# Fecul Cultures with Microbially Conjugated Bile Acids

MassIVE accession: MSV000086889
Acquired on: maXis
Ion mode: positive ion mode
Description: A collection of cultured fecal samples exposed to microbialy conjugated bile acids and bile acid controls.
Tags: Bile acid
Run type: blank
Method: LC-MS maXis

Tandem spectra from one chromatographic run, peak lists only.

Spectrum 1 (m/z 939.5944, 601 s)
```
97.069|5%;
123.040|8%;
137.058|4%;
209.114|4%;
237.108|6%;
255.121|7%;
285.137|5%;
287.096|4%;
309.167|4%;
401.225|4%;
415.175|8%;
472.233|6%;
477.222|5%;
483.250|5%;
516.283|4%;
528.307|6%;
638.294|5%;
642.434|4%;
677.346|4%;
693.362|10%;
937.630|8%;
939.596|100%
```

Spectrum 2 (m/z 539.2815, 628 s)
```
95.086|8%;
107.087|11%;
123.039|12%;
123.114|8%;
164.080|15%;
179.071|10%;
193.085|16%;
195.099|10%;
208.104|8%;
221.111|11%;
223.096|7%;
235.131|7%;
237.072|8%;
239.086|10%;
254.242|7%;
281.097|9%;
282.278|100%;
283.281|18%;
295.147|9%;
299.307|25%;
303.244|8%;
307.156|13%
```

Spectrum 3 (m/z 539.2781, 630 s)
```
95.090|4%;
108.055|7%;
123.042|11%;
124.083|5%;
141.052|6%;
167.073|5%;
177.084|8%;
192.189|5%;
193.080|10%;
203.105|4%;
209.077|6%;
223.096|5%;
235.090|5%;
237.109|9%;
269.142|4%;
279.153|5%;
281.291|11%;
282.279|100%;
283.278|17%;
299.303|16%;
425.212|5%;
537.251|6%
```

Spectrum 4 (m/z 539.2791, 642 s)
```
121.063|10%;
179.103|8%;
193.078|7%;
209.075|8%;
219.097|7%;
223.090|9%;
249.105|7%;
249.139|9%;
265.143|8%;
269.137|7%;
277.137|8%;
279.115|9%;
281.293|12%;
282.276|100%;
283.283|33%;
284.288|9%;
292.157|9%;
293.136|15%;
299.305|28%;
319.803|7%;
329.161|10%;
367.163|7%
```

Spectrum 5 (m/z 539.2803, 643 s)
```
123.043|25%;
123.083|8%;
137.056|9%;
177.088|17%;
179.106|11%;
181.086|19%;
193.080|13%;
205.091|13%;
209.113|9%;
219.135|10%;
221.116|9%;
227.139|8%;
235.130|12%;
269.134|9%;
279.119|17%;
281.296|13%;
282.277|100%;
283.281|40%;
295.171|9%;
299.304|25%;
351.171|9%;
381.200|10%
```

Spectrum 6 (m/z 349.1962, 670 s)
```
121.063|22%;
123.040|47%;
123.079|18%;
137.056|24%;
163.073|43%;
165.050|23%;
181.084|43%;
193.083|45%;
209.078|42%;
221.113|26%;
223.094|63%;
265.139|24%;
289.141|21%;
291.118|34%;
291.156|36%;
293.137|32%;
295.150|23%;
347.144|24%;
347.179|27%;
347.222|32%;
347.245|27%;
349.191|100%
```

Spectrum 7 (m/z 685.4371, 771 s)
```
123.045|10%;
125.134|4%;
137.059|7%;
181.084|22%;
193.081|6%;
194.056|4%;
195.105|5%;
197.082|8%;
207.106|4%;
209.077|10%;
251.094|6%;
253.107|7%;
255.122|8%;
279.119|4%;
295.151|7%;
313.157|4%;
327.140|4%;
329.153|5%;
341.162|7%;
371.165|4%;
377.228|5%;
685.438|100%
```

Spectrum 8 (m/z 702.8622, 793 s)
```
90.980|4%;
95.082|3%;
135.001|3%;
158.966|7%;
183.087|3%;
184.076|3%;
186.986|3%;
200.947|3%;
222.082|4%;
226.950|100%;
227.944|4%;
228.954|3%;
230.977|3%;
232.979|3%;
254.101|3%;
266.102|3%;
294.938|16%;
362.922|11%;
430.915|6%;
503.025|3%;
563.500|3%;
611.434|3%
```

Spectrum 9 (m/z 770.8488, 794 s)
```
153.050|3%;
158.965|12%;
179.104|4%;
216.918|4%;
226.949|100%;
266.960|4%;
291.050|4%;
294.944|5%;
297.128|4%;
362.923|52%;
363.927|7%;
425.122|4%;
427.875|5%;
430.914|17%;
431.050|4%;
431.244|4%;
497.212|4%;
498.888|10%;
499.887|4%;
615.337|3%
```
